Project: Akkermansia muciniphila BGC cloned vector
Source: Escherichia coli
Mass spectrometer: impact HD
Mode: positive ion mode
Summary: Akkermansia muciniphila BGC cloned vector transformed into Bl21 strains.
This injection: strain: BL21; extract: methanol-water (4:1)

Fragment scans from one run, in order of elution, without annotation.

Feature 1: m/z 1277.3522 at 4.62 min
498.1521; 23
542.1521; 24
560.1517; 39
571.1757; 165
572.1830; 53
573.1790; 21
597.1619; 26
598.1734; 22
613.1765; 44
615.1679; 1000
616.1728; 461
617.1763; 112
1229.3562; 89
1230.3344; 54
1231.3453; 430
1232.3534; 387
1233.3531; 125
1234.3496; 57

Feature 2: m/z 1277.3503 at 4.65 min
498.1485; 55
570.1841; 37
571.1769; 248
572.1812; 88
613.1729; 70
614.1782; 38
615.1708; 1000
616.1718; 473
617.1808; 145
618.1846; 55
1229.3315; 55
1229.3876; 52
1230.3506; 72
1231.3464; 395
1232.3433; 401
1233.3480; 164

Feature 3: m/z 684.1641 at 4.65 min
142.0869; 44
227.0997; 37
230.1147; 71
310.2750; 1000
311.2770; 315
312.2810; 47
326.3033; 160
409.3412; 152
437.3451; 104
498.1423; 59
521.1390; 388
522.1445; 164
539.1481; 45
566.3774; 146
567.3866; 75
568.3964; 38
594.1669; 317
595.1837; 163
596.1798; 50
612.1815; 111
638.1539; 65
646.1472; 38
656.1664; 519
657.1697; 145
658.1703; 38
681.4432; 143
682.4497; 45

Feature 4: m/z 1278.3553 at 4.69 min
560.1541; 50
571.1793; 172
572.1780; 101
613.1761; 84
615.1704; 1000
616.1743; 618
617.1765; 147
618.1764; 41
1229.3472; 69
1230.3718; 95
1231.3461; 511
1232.3453; 287
1233.3593; 225
1234.3705; 72

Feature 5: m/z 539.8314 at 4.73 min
70.0663; 123
116.0692; 38
133.0604; 84
155.0818; 59
183.1471; 39
213.0857; 138
230.1139; 695
231.1176; 121
239.1293; 26
240.1701; 37
252.1312; 41
310.2735; 1000
311.2763; 201
312.2819; 55
337.2222; 131
365.2169; 58
366.2319; 36
457.3405; 120
458.3425; 55
485.3421; 97

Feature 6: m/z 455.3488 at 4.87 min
70.0660; 20
82.0650; 26
100.0762; 18
142.0859; 153
227.1370; 131
228.1405; 46
310.2746; 1000
311.2787; 194
312.2925; 32
455.3503; 120

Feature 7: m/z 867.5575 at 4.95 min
229.1583; 128
286.1771; 126
310.2741; 1000
311.2444; 36
311.2792; 265
383.2289; 547
384.2300; 94
457.3425; 161
458.3445; 41
485.3407; 152
486.3404; 92
639.4026; 39
867.5573; 423

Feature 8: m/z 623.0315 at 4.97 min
289.9442; 63
290.9281; 36
291.9382; 42
331.9556; 92
351.9612; 52
353.9540; 42
393.9698; 219
395.9666; 36
413.9765; 112
415.9730; 123
455.9882; 141
457.9825; 37
475.9946; 195
477.9895; 357
478.9884; 42
540.0059; 839
541.0077; 115
558.0175; 295
559.0224; 38
623.0323; 1000

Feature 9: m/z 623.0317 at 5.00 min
269.9372; 40
289.9434; 48
290.9294; 47
291.9404; 48
331.9557; 96
333.9480; 40
351.9609; 72
373.9690; 40
393.9709; 154
413.9766; 115
415.9720; 122
455.9871; 194
457.9829; 57
475.9939; 181
477.9890; 342
478.9938; 42
540.0061; 886
541.0088; 91
558.0166; 314
623.0314; 1000

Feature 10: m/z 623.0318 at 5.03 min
125.9911; 40
269.9367; 46
287.9473; 40
289.9443; 65
290.9261; 38
291.9387; 41
331.9547; 103
351.9590; 71
373.9631; 36
393.9703; 206
413.9781; 142
415.9733; 122
455.9875; 179
457.9821; 57
475.9939; 237
477.9896; 364
478.9912; 45
540.0059; 865
541.0085; 98
558.0151; 314
559.0208; 50
623.0323; 1000

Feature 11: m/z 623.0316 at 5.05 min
287.9493; 38
289.9429; 54
290.9278; 40
331.9541; 95
333.9488; 43
351.9610; 66
353.9563; 36
393.9716; 163
395.9676; 35
413.9779; 118
415.9713; 125
455.9870; 172
457.9821; 48
475.9937; 179
477.9893; 342
478.9831; 38
540.0061; 849
541.0068; 88
558.0148; 306
623.0316; 1000

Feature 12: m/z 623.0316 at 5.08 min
287.9488; 40
289.9442; 64
331.9535; 91
351.9601; 67
393.9710; 195
413.9779; 118
415.9735; 120
455.9866; 152
457.9845; 55
475.9929; 177
477.9881; 310
478.9922; 50
540.0054; 872
541.0098; 103
558.0169; 279
559.0167; 44
623.0322; 1000

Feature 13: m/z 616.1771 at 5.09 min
393.9757; 9
498.1505; 24
540.0096; 20
543.1475; 20
555.1611; 32
556.1703; 12
557.1628; 348
558.0126; 11
558.1650; 134
559.1629; 32
572.1503; 37
573.1550; 10
586.1841; 10
614.1787; 102
616.1776; 1000

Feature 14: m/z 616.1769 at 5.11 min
267.1208; 9
413.9771; 12
415.9692; 17
498.1509; 30
499.1571; 12
539.9922; 9
555.1649; 45
556.1786; 10
557.1642; 469
558.0089; 15
558.1672; 162
559.1613; 18
572.1491; 60
573.1478; 17
586.1730; 18
614.1779; 66
616.1772; 1000

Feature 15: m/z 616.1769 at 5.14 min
360.2867; 11
498.1451; 33
499.1426; 14
540.0102; 13
555.1654; 29
556.1667; 16
557.1629; 363
558.1702; 123
559.1602; 14
572.1552; 45
573.1533; 23
614.1823; 64
616.1759; 1000

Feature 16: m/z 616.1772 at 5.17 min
360.2889; 13
477.9958; 11
498.1539; 25
499.1554; 16
540.0014; 10
543.1530; 18
555.1666; 34
556.1660; 14
557.1626; 400
558.1688; 145
559.1674; 30
572.1500; 37
573.1522; 19
614.1824; 70
616.1774; 1000

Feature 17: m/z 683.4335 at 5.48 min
203.0061; 17
521.1384; 17
547.4670; 35
622.0335; 25
683.4329; 1000

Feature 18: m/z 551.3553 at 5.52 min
120.9682; 19
124.9993; 18
184.0730; 253
185.0785; 16
207.9988; 44
341.3052; 57
342.3095; 17
443.2567; 30
444.2580; 16
461.2677; 103
462.2743; 43
463.2710; 18
467.2038; 23
548.2927; 30
549.4846; 20
551.3566; 1000

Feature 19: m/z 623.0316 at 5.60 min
287.9463; 34
289.9436; 43
291.9392; 35
331.9543; 61
351.9583; 60
353.9559; 44
373.9648; 37
393.9694; 147
413.9756; 93
415.9704; 93
455.9882; 125
457.9831; 42
475.9945; 148
477.9905; 262
478.9863; 35
540.0059; 689
541.0089; 85
558.0162; 239
623.0325; 1000

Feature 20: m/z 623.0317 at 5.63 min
331.9544; 77
351.9578; 58
353.9564; 36
393.9689; 132
413.9779; 83
415.9719; 97
455.9865; 137
457.9821; 50
475.9930; 186
477.9897; 258
540.0067; 820
541.0092; 99
558.0159; 236
623.0313; 1000

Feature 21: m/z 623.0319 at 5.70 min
125.9914; 38
287.9468; 35
289.9438; 53
290.9270; 46
331.9555; 88
351.9597; 90
373.9639; 36
391.9762; 42
393.9702; 205
413.9765; 102
415.9728; 124
455.9881; 191
457.9852; 59
475.9927; 202
477.9888; 309
478.9864; 35
540.0051; 834
541.0067; 96
558.0181; 297
559.0200; 36
623.0317; 1000

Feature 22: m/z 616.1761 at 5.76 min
475.9907; 28
498.1646; 32
540.0024; 29
555.1662; 65
557.1661; 395
558.1672; 169
559.1765; 43
614.1782; 71
616.1769; 1000

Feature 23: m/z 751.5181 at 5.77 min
97.0979; 55
184.0703; 69
195.0039; 88
239.2348; 75
563.5087; 115
577.5181; 475
578.5244; 217
579.5323; 78
751.5191; 1000

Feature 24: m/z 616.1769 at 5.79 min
133.0852; 78
177.1138; 39
393.9679; 27
415.2542; 64
477.9905; 27
498.1550; 41
557.1628; 374
558.0267; 34
558.1644; 176
559.1865; 37
614.1797; 48
616.1755; 1000

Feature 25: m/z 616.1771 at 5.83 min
133.0855; 62
177.1139; 46
415.2573; 38
476.0025; 30
498.1618; 36
540.0052; 46
543.1401; 29
557.1639; 353
558.1676; 169
559.1729; 31
614.1746; 47
616.1766; 1000

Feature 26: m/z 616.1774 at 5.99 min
540.0074; 67
557.1636; 465
558.1646; 154
559.1641; 48
614.1756; 63
616.1779; 1000

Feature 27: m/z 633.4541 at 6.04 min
353.2660; 32
633.4543; 1000

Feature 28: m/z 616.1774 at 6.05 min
245.2273; 51
475.9964; 57
477.9835; 64
540.0002; 44
555.1658; 55
557.1630; 399
558.0195; 56
558.1656; 207
559.1681; 59
614.1880; 59
616.1786; 1000

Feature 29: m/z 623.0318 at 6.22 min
289.9429; 52
331.9538; 109
351.9615; 66
353.9565; 37
393.9697; 165
395.9658; 42
413.9775; 129
415.9717; 114
455.9886; 148
457.9837; 54
475.9934; 185
477.9895; 308
540.0053; 844
541.0080; 91
558.0167; 296
623.0328; 1000

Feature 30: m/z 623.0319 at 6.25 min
287.9483; 42
289.9436; 75
331.9531; 73
351.9590; 65
353.9574; 41
393.9690; 176
395.9681; 35
413.9770; 105
415.9709; 100
455.9890; 140
457.9829; 41
475.9925; 214
477.9883; 336
540.0051; 875
541.0087; 106
558.0171; 269
559.0225; 39
623.0322; 1000
